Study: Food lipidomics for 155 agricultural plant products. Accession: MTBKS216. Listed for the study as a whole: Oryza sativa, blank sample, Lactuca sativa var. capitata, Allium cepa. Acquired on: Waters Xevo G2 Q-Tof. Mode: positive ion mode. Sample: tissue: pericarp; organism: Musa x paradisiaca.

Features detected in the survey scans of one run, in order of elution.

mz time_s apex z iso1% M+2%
199.170 101 6.4e2 - - -
313.276 101 5.1e2 - - -
272.260 101 4.2e2 - - -
170.133 101 4.1e2 - - -
522.348 102 1.0e3 - - -
228.229 102 6.9e2 - - -
228.197 102 3.5e2 - - -
522.339 103 5.5e2 - - -
298.276 103 3.3e2 - - -
284.294 103 3.3e2 - - -
171.146 103 1.0e3 - - -
479.293 104 6.4e2 - - -
157.090 104 2.8e2 - - -
301.217 104 2.8e2 - - -
326.379 104 7.2e2 - - -
149.929 105 8.4e2 - - -
300.288 105 4.3e2 - - -
151.093 105 3.0e2 - - -
139.046 105 3.0e2 - - -
313.273 105 2.7e2 - - -
129.098 105 5.4e2 - - -
332.328 105 3.2e2 - - -
452.336 105 3.0e2 - - -
332.310 105 6.2e2 - - -
273.152 105 3.3e2 - - -
188.958 106 8.8e2 - - -
318.296 106 5.4e2 - - -
199.175 106 3.6e2 - - -
144.981 106 2.8e2 - - -
274.157 106 1.3e3 - - -
170.122 106 6.6e2 - - -
149.023 106 4.1e2 - - -
163.149 106 4.0e2 - - -
402.346 106 2.8e2 - - -
332.316 106 6.2e2 - - -
518.321 106 4.2e2 - - -
327.338 107 6.2e2 - - -
255.229 107 4.5e2 - - -
169.131 107 4.2e2 - - -
488.303 107 1.6e3 - - -
548.377 107 1.0e3 - - -
301.210 107 3.8e2 - - -
634.436 107 2.7e2 - - -
518.336 107 1.5e3 1 39 -
532.353 107 1.0e3 - - -
274.163 107 6.7e2 - - -
337.273 107 3.9e2 - - -
149.933 108 8.0e2 - - -
603.409 108 3.8e2 - - -
398.232 108 3.7e2 - - -
129.104 108 3.2e2 - - -
620.404 108 5.5e2 - - -
499.325 108 5.1e2 - - -
512.399 108 3.1e2 - - -
533.371 108 3.1e2 - - -
547.359 109 9.5e2 - - -
574.369 109 6.4e2 - - -
539.314 109 5.5e2 - - -
356.287 109 4.2e2 - - -
534.361 110 7.5e2 - - -
560.343 110 4.9e2 - - -
672.421 110 9.8e2 - - -
313.267 110 2.8e2 - - -
199.169 110 4.6e2 - - -
468.401 110 5.4e2 - - -
535.370 110 2.8e2 - - -
155.972 111 3.2e2 - - -
672.409 111 8.2e2 1 41 -
197.002 111 7.5e2 - - -
320.201 111 6.3e2 - - -
149.023 111 4.2e2 - - -
149.931 111 1.0e3 - - -
229.236 111 4.1e2 - - -
129.066 111 3.4e2 - - -
144.984 111 3.2e2 - - -
677.345 112 6.6e2 - - -
190.964 112 6.0e2 - - -
169.131 112 4.2e2 - - -
149.021 112 3.9e2 - - -
170.134 113 5.4e2 - - -
355.284 113 3.7e2 - - -
330.297 114 6.5e2 - - -
171.143 114 6.0e2 - - -
321.198 114 2.8e2 - - -
353.259 115 4.5e2 - - -
476.270 115 4.4e2 - - -
363.316 115 4.0e2 - - -
436.281 116 1.2e3 - - -
522.364 116 7.1e2 - - -
907.564 116 5.6e2 - - -
207.157 118 4.6e2 - - -
319.289 118 3.9e2 - - -
261.225 120 3.4e2 - - -
455.301 120 3.4e2 - - -
275.259 120 8.8e2 - - -
518.312 120 4.5e2 - - -
300.283 120 3.6e2 - - -
274.160 121 1.1e3 - - -
523.363 121 8.5e2 - - -
289.253 121 3.0e2 - - -
191.179 122 2.8e2 - - -
170.128 122 6.0e2 - - -
347.334 122 5.5e2 - - -
301.216 122 4.2e2 - - -
619.430 122 3.0e2 - - -
188.960 122 8.8e2 - - -
149.026 123 3.6e2 - - -
111.087 123 3.4e2 - - -
188.954 123 7.1e2 - - -
454.290 124 3.4e2 - - -
497.336 124 7.9e2 - - -
523.352 124 6.4e2 - - -
590.382 124 3.7e2 - - -
190.957 124 8.1e2 - - -
144.980 124 3.9e2 - - -
149.935 124 5.1e2 - - -
190.961 125 4.7e2 - - -
336.326 125 1.3e3 - - -
207.160 125 4.1e2 - - -
389.267 125 3.0e2 - - -
129.100 125 2.9e2 - - -
147.936 126 6.1e2 - - -
228.191 126 5.9e2 - - -
523.353 126 3.5e2 - - -
286.217 126 2.9e2 - - -
197.000 126 4.6e2 - - -
337.327 126 4.6e2 - - -
156.141 126 4.5e2 - - -
188.957 126 1.1e3 - - -
242.241 126 3.2e2 - - -
285.220 127 1.1e3 - - -
122.074 127 4.0e2 - - -
391.289 127 2.8e2 - - -
170.128 127 7.9e2 - - -
345.319 127 7.6e2 - - -
327.308 127 1.7e3 - - -
149.022 127 3.8e2 - - -
155.974 127 3.1e2 - - -
497.331 127 5.8e2 - - -
496.336 129 1.3e3 - - -
352.323 129 1.3e3 1 27 -
199.173 129 6.0e2 - - -
510.351 130 1.1e3 - - -
624.434 130 8.7e2 1 53 -
691.241 130 6.2e2 - - -
692.258 130 4.1e2 - - -
522.344 130 3.8e2 - - -
184.074 131 1.3e3 - - -
656.277 131 5.3e2 - - -
149.017 131 4.5e2 - - -
693.249 131 4.4e2 - - -
511.343 131 4.0e2 - - -
605.337 131 3.6e2 - - -
604.328 131 3.2e2 - - -
548.377 131 2.9e2 - - -
588.366 131 1.7e3 1 28 -
593.331 131 3.9e2 - - -
569.405 133 7.6e2 - - -
199.166 133 2.7e2 - - -
330.337 134 1.3e3 - - -
279.089 135 3.3e2 - - -
171.149 136 9.8e2 - - -
128.107 136 5.6e2 - - -
263.238 136 4.1e2 - - -
430.385 136 3.3e2 - - -
171.135 136 3.2e2 - - -
355.277 137 7.8e2 - - -
300.288 137 5.6e2 - - -
207.154 137 3.9e2 - - -
190.953 138 8.5e2 - - -
169.128 138 2.8e2 - - -
188.958 139 9.3e2 - - -
185.118 139 5.2e2 - - -
149.023 140 3.4e2 - - -
529.395 140 4.9e2 - - -
139.115 140 4.7e2 - - -
129.104 140 3.9e2 - - -
156.136 140 2.8e2 - - -
170.123 142 4.2e2 - - -
580.387 142 1.3e3 1 43 -
333.147 142 5.2e2 - - -
385.128 143 1.4e3 1 12 84
149.933 143 1.2e3 - - -
496.342 143 5.8e2 - - -
335.159 143 3.7e2 - - -
453.353 144 1.3e3 - - -
228.201 144 5.3e2 - - -
462.416 144 3.1e2 - - -
285.224 144 5.8e2 - - -
339.327 144 4.2e2 - - -
285.219 145 8.6e2 - - -
188.958 145 1.2e3 - - -
169.132 145 4.3e2 - - -
321.274 145 2.8e2 - - -
147.932 145 9.6e2 - - -
251.184 145 3.3e2 - - -
170.129 146 8.4e2 - - -
447.352 146 5.7e2 - - -
313.269 146 3.7e2 - - -
303.292 146 3.0e2 - - -
171.146 146 1.0e3 - - -
391.272 146 8.7e2 - - -
431.365 146 6.8e2 - - -
200.160 146 5.1e2 - - -
199.169 146 4.1e2 - - -
207.158 146 4.6e2 - - -
352.305 146 2.8e2 - - -
414.353 147 4.5e2 - - -
279.088 147 3.3e2 - - -
190.957 147 8.7e2 - - -
336.327 147 4.1e2 - - -
139.045 147 2.8e2 - - -
169.127 148 4.1e2 - - -
300.283 148 3.4e2 - - -
171.153 148 8.5e2 - - -
354.338 148 7.8e2 - - -
391.280 148 3.4e2 - - -
283.277 149 7.3e2 - - -
371.095 149 3.2e2 - - -
459.339 149 3.2e2 - - -
353.266 149 1.2e3 - - -
170.126 149 9.9e2 - - -
354.331 149 6.0e2 - - -
217.106 149 3.8e2 - - -
619.428 149 3.4e2 - - -
313.270 150 1.6e3 - - -
583.395 150 5.4e2 - - -
584.418 150 4.4e2 - - -
332.286 150 3.5e2 - - -
149.023 150 5.1e2 - - -
354.273 150 4.9e2 - - -
271.273 150 9.7e2 - - -
496.328 150 3.9e2 - - -
565.409 150 3.5e2 - - -
391.274 150 3.4e2 - - -
197.000 151 4.8e2 - - -
584.407 151 4.7e2 - - -
525.368 151 6.1e2 - - -
354.342 151 5.6e2 - - -
190.958 151 9.7e2 - - -
128.109 151 5.2e2 - - -
170.131 151 4.4e2 - - -
496.338 151 4.0e2 - - -
183.146 151 4.0e2 - - -
149.929 152 1.1e3 - - -
524.363 152 9.6e2 - - -
431.352 152 5.7e2 - - -
583.417 152 1.1e3 1 59 -
599.401 152 3.9e2 - - -
270.278 152 3.1e2 - - -
171.138 153 5.2e2 - - -
565.401 153 3.0e2 - - -
149.933 154 7.9e2 - - -
432.342 154 3.1e2 - - -
371.106 154 4.0e2 - - -
207.161 154 3.1e2 - - -
354.336 155 3.7e2 - - -
308.292 156 8.3e2 1 21 -
279.094 156 4.3e2 - - -
461.353 156 5.3e2 - - -
461.364 156 7.7e2 - - -
595.396 156 4.0e2 - - -
428.369 156 2.7e2 - - -
305.215 156 3.3e2 - - -
272.274 156 3.3e2 - - -
129.103 157 3.1e2 - - -
188.957 157 8.4e2 - - -
190.955 157 7.5e2 - - -
427.379 157 1.3e3 - - -
147.938 157 3.0e2 - - -
467.373 157 2.9e2 - - -
147.929 157 9.7e2 - - -
594.416 157 4.4e2 - - -
371.103 157 3.9e2 - - -
171.154 157 3.4e2 - - -
449.358 158 4.4e2 - - -
538.393 158 3.9e2 - - -
210.127 159 1.4e3 - - -
170.128 159 8.8e2 - - -
538.376 159 4.1e2 - - -
199.166 159 4.5e2 - - -
155.117 160 3.3e2 - - -
483.346 160 2.8e2 - - -
391.282 160 6.2e2 - - -
207.163 161 3.0e2 - - -
455.361 161 4.1e2 - - -
329.321 161 3.0e2 - - -
256.227 161 2.8e2 - - -
221.172 161 4.4e2 - - -
130.048 161 3.3e2 - - -
190.957 162 9.3e2 - - -
149.931 162 8.2e2 - - -
538.387 162 7.4e2 - - -
485.361 162 6.7e2 - - -
163.151 162 5.2e2 - - -
603.441 162 4.0e2 - - -
464.388 162 3.5e2 - - -
431.382 162 8.4e2 - - -
444.374 162 8.0e2 - - -
209.178 162 6.0e2 - - -
417.362 162 5.0e2 - - -
459.383 162 3.7e2 - - -
175.149 163 1.8e3 - - -
445.393 163 1.7e3 - - -
209.154 163 9.4e2 - - -
226.180 163 8.7e2 - - -
328.322 163 6.8e2 - - -
521.383 163 4.8e2 - - -
270.242 163 4.8e2 - - -
473.397 163 4.6e2 - - -
424.284 163 3.5e2 - - -
191.139 163 6.4e2 - - -
473.380 163 4.6e2 - - -
181.160 163 4.2e2 - - -
417.378 163 4.0e2 - - -
519.432 163 2.9e2 - - -
173.132 164 9.8e2 - - -
567.381 164 6.0e2 - - -
494.422 164 4.7e2 - - -
207.155 164 3.3e2 - - -
271.221 164 1.2e3 - - -
211.166 164 1.1e3 - - -
171.151 164 7.1e2 - - -
176.152 164 3.1e2 - - -
188.955 164 1.0e3 - - -
139.043 164 3.1e2 - - -
190.963 165 5.7e2 - - -
455.370 165 3.6e2 - - -
1157.021 165 3.2e2 3 193 -
446.366 165 3.7e2 - - -
279.152 165 3.5e2 - - -
170.128 165 7.9e2 - - -
171.143 165 4.4e2 - - -
338.342 165 3.6e2 - - -
427.357 165 3.4e2 - - -
301.214 165 3.0e2 - - -
129.104 166 2.8e2 - - -
566.388 166 1.1e3 - - -
463.381 166 9.0e2 1 47 -
600.409 167 1.6e3 - - -
329.328 167 3.6e2 - - -
171.149 168 1.2e3 - - -
328.316 168 9.4e2 - - -
128.107 168 2.7e2 - - -
482.389 169 3.9e2 - - -
183.150 169 4.5e2 - - -
328.322 170 5.5e2 - - -
169.134 170 5.0e2 - - -
194.163 170 4.9e2 - - -
188.959 170 9.4e2 - - -
209.145 170 5.5e2 - - -
256.219 170 4.6e2 - - -
149.932 170 1.1e3 - - -
473.386 170 5.0e2 - - -
242.211 170 1.0e3 - - -
191.138 170 4.8e2 - - -
446.402 170 4.6e2 - - -
368.317 170 3.8e2 - - -
199.168 170 3.5e2 - - -
245.174 170 3.3e2 - - -
445.332 170 3.2e2 - - -
141.090 170 3.0e2 - - -
221.176 170 2.8e2 - - -
287.225 171 9.6e2 - - -
771.644 171 9.3e2 - - -
226.181 171 8.6e2 - - -
181.158 171 7.8e2 - - -
163.147 171 7.3e2 - - -
163.132 171 3.4e2 - - -
270.242 171 3.2e2 - - -
211.172 172 1.5e3 1 15 -
287.219 172 1.3e3 - - -
417.366 172 1.0e3 1 33 -
209.152 172 1.0e3 - - -
173.133 172 8.0e2 - - -
279.159 172 3.1e2 - - -
444.383 172 1.8e3 - - -
445.396 172 1.7e3 - - -
214.180 172 9.4e2 - - -
227.163 172 8.4e2 - - -
191.143 172 3.8e2 - - -
270.246 172 3.4e2 - - -
149.135 172 3.3e2 - - -
600.419 172 1.6e3 - - -
459.375 172 3.9e2 - - -
230.177 172 3.6e2 - - -
459.394 172 4.0e2 - - -
473.391 172 2.9e2 - - -
425.366 173 3.1e2 - - -
244.193 173 1.5e3 - - -
510.356 173 1.0e3 1 29 -
442.391 173 8.0e2 - - -
431.373 173 6.6e2 - - -
806.527 173 3.0e2 - - -
602.423 173 7.9e2 - - -
566.375 174 1.4e3 - - -
167.038 174 6.3e2 - - -
666.496 174 5.2e2 - - -
129.101 174 3.7e2 - - -
629.390 174 7.5e2 1 18 -
